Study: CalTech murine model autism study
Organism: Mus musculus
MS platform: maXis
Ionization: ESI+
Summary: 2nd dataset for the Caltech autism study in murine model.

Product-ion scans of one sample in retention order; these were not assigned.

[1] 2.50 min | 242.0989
{"productMz": [85.0249, 98.9752, 144.9609, 155.9677, 156.9750, 158.0130, 158.9998, 162.0297, 177.0006, 200.9913, 201.9762, 215.0489, 218.0332, 242.0965], "rel": [9, 9, 16, 7, 12, 9, 15, 10, 10, 12, 10, 9, 10, 100]}

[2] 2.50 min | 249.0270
{"productMz": [98.9745, 125.1523, 138.9221, 146.9915, 158.9770, 173.9889, 175.9485, 189.0066, 190.9819, 204.9835, 207.0146, 209.0332, 225.0284, 226.0328], "rel": [9, 12, 9, 9, 10, 10, 12, 64, 12, 12, 100, 8, 29, 11]}

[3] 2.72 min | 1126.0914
{"productMz": [97.9877, 188.0696, 189.0709, 205.0951, 206.0997, 277.9171, 431.0332, 613.9535, 921.8256, 922.0146, 923.0165, 943.9857, 979.3323, 1006.2132], "rel": [4, 75, 8, 100, 21, 4, 4, 4, 4, 52, 22, 6, 4, 4]}

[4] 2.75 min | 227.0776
{"productMz": [83.0217, 113.9638, 119.0472, 125.9817, 136.9281, 140.0001, 141.9564, 146.0145, 153.9988, 158.0076, 165.0376, 168.9233, 182.0566, 227.0747], "rel": [11, 16, 8, 11, 9, 10, 11, 16, 13, 11, 9, 7, 8, 100]}

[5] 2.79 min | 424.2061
{"productMz": [146.0610, 184.0939, 188.0689, 189.0742, 202.1057, 203.9904, 205.0947, 220.1179, 221.1202, 242.0448, 322.0800, 330.0446, 359.2246, 372.9867], "rel": [18, 17, 56, 15, 19, 10, 26, 100, 41, 9, 10, 10, 9, 10]}

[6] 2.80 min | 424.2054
{"productMz": [90.0558, 129.8910, 146.0441, 182.9536, 183.0741, 188.0718, 196.9813, 202.1083, 205.0980, 220.1186, 221.1203, 326.9905, 347.3357, 362.9821], "rel": [10, 7, 7, 8, 8, 22, 8, 9, 31, 100, 7, 8, 7, 8]}

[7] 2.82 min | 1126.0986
{"productMz": [144.0798, 146.0584, 170.0602, 188.0699, 189.0715, 190.0745, 205.0952, 206.0987, 601.3482, 789.9907, 790.9999, 921.9150, 922.0051, 923.0083], "rel": [3, 7, 2, 63, 6, 2, 100, 17, 2, 4, 3, 3, 36, 6]}

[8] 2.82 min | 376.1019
{"productMz": [136.0609, 152.0670, 185.1577, 202.1111, 203.1114, 205.0958, 213.1543, 240.8682, 247.1073, 276.0732, 319.1902, 333.0776, 357.0732, 376.1028], "rel": [100, 13, 8, 10, 13, 19, 11, 9, 9, 12, 9, 8, 10, 50]}

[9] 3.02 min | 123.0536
{"productMz": [95.0510, 106.0298, 111.0313, 113.9595, 123.0534], "rel": [4, 4, 6, 16, 100]}

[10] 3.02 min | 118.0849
{"productMz": [98.9751, 115.0503, 118.0845], "rel": [15, 5, 100]}

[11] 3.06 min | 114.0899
{"productMz": [90.9452, 95.0333, 95.0524, 114.0898], "rel": [10, 11, 11, 100]}

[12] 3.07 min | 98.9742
{"productMz": [82.9964, 88.5042, 96.5329, 98.9737], "rel": [6, 7, 7, 100]}

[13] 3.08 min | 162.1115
{"productMz": [84.9566, 85.0156, 103.0412, 121.0155, 125.9610, 136.9916, 139.0210, 144.0780, 145.0009, 146.0185, 162.1092], "rel": [9, 10, 7, 5, 7, 18, 9, 5, 7, 11, 100]}

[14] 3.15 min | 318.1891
{"productMz": [115.0732, 132.1025, 187.0722, 203.0845, 203.1019, 241.1051, 243.9397, 286.0537, 293.1250, 306.6975, 307.6691, 307.8075, 316.1746, 318.1877], "rel": [11, 9, 7, 7, 6, 9, 7, 6, 7, 7, 6, 8, 13, 100]}

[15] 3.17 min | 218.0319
{"productMz": [86.0948, 98.9746, 116.9843, 122.9491, 137.0767, 158.0103, 158.9959, 159.9074, 173.1401, 173.9856, 177.0090, 182.0656, 182.9964, 195.0207], "rel": [19, 100, 35, 21, 19, 18, 30, 19, 18, 28, 69, 19, 26, 28]}

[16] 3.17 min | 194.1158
{"productMz": [84.0787, 109.9889, 130.9647, 132.9577, 133.9562, 134.0036, 135.0036, 135.0407, 136.0738, 140.9560, 149.0159, 152.9998, 167.0254, 194.1142], "rel": [12, 20, 10, 13, 10, 11, 39, 66, 13, 10, 21, 16, 10, 100]}

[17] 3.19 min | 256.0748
{"productMz": [112.0494, 113.0540, 133.9612, 139.1200, 146.9967, 153.9767, 155.9489, 155.9727, 173.9761, 177.0298, 197.1027, 210.9915, 239.1322, 256.0733], "rel": [100, 5, 5, 9, 5, 8, 5, 29, 14, 6, 5, 5, 5, 7]}

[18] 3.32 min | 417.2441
{"productMz": [86.0939, 157.1202, 173.1235, 175.1194, 177.0299, 196.1263, 200.8575, 226.1009, 243.1180, 324.1271, 412.8882, 414.7296, 415.2141, 417.2432], "rel": [11, 5, 6, 10, 5, 7, 6, 6, 6, 6, 7, 8, 11, 100]}

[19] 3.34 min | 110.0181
{"productMz": [77.9971, 87.0031, 98.9857, 99.0092, 107.0184], "rel": [65, 100, 18, 19, 14]}

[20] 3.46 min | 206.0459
{"productMz": [104.9976, 123.9649, 132.0102, 133.0143, 146.0602, 158.9710, 160.0414, 162.0510, 163.0126, 183.0270, 188.0681, 193.0945, 204.1149, 206.0456], "rel": [5, 5, 81, 4, 8, 5, 39, 5, 5, 12, 4, 4, 5, 100]}

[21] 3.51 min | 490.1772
{"productMz": [84.0824, 86.0935, 126.0352, 129.1016, 171.0562, 171.1097, 173.0814, 179.0503, 290.1115, 320.0768, 377.0954, 488.1239, 488.2469, 490.1777], "rel": [11, 7, 14, 17, 13, 8, 8, 9, 10, 7, 12, 9, 18, 100]}

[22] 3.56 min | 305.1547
{"productMz": [91.0585, 113.0584, 117.0598, 128.0699, 136.0807, 146.0968, 156.0758, 188.0104, 215.2263, 236.0157, 249.0832, 281.6966, 292.8523, 305.1566], "rel": [14, 15, 11, 11, 12, 20, 12, 12, 14, 11, 11, 12, 12, 100]}

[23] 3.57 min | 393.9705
{"productMz": [84.0784, 86.0951, 129.1015, 136.0608, 171.1102, 175.1160, 187.1425, 188.1436, 215.1364, 216.1414, 303.2108, 340.9406, 341.1817, 393.9714], "rel": [7, 18, 17, 11, 6, 10, 100, 13, 33, 5, 5, 5, 5, 9]}

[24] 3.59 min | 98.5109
{"productMz": [78.0167, 78.9968, 85.9724, 86.0043, 87.0046, 88.9514], "rel": [25, 36, 44, 100, 84, 43]}

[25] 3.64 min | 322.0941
{"productMz": [76.0202, 114.0371, 116.0712, 117.0520, 132.0474, 136.0611, 159.1101, 160.0421, 161.0440, 174.0236, 222.1174, 242.1996, 271.1228, 322.0949], "rel": [6, 31, 7, 4, 6, 4, 4, 96, 5, 5, 6, 6, 5, 100]}

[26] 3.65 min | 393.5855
{"productMz": [129.0991, 136.0609, 137.0637, 157.0808, 159.0858, 175.0854, 187.1437, 198.0693, 243.0849, 285.1004, 329.2054, 341.1199, 348.0684, 381.0940], "rel": [8, 100, 5, 5, 5, 7, 5, 7, 12, 5, 6, 10, 48, 5]}

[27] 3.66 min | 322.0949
{"productMz": [110.0716, 114.0364, 115.0366, 130.0513, 136.0626, 145.0474, 157.1111, 159.0637, 160.0414, 173.0879, 276.0915, 306.0301, 320.1575, 322.0938], "rel": [3, 23, 5, 4, 3, 5, 3, 3, 83, 5, 7, 4, 6, 100]}

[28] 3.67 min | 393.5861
{"productMz": [86.0957, 120.0811, 136.0615, 137.0581, 153.1025, 173.0725, 178.0708, 243.0919, 245.1120, 254.1337, 341.1162, 348.0715, 349.0773, 359.1331], "rel": [11, 11, 100, 11, 7, 8, 10, 8, 10, 7, 9, 42, 9, 10]}

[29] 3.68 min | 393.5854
{"productMz": [86.0949, 129.0970, 136.0610, 181.0959, 191.0984, 198.0545, 243.0898, 266.1522, 280.1651, 342.7084, 348.0688, 359.1407, 389.9424, 391.7438], "rel": [15, 18, 100, 25, 18, 14, 31, 14, 16, 15, 75, 21, 15, 16]}

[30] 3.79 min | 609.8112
{"productMz": [129.0955, 136.0737, 213.1206, 223.1077, 224.1059, 251.1027, 294.1516, 364.1821, 465.2313, 606.3288, 606.5781, 606.9016, 607.3195, 609.8113], "rel": [22, 35, 23, 85, 19, 22, 40, 21, 29, 31, 21, 18, 25, 100]}
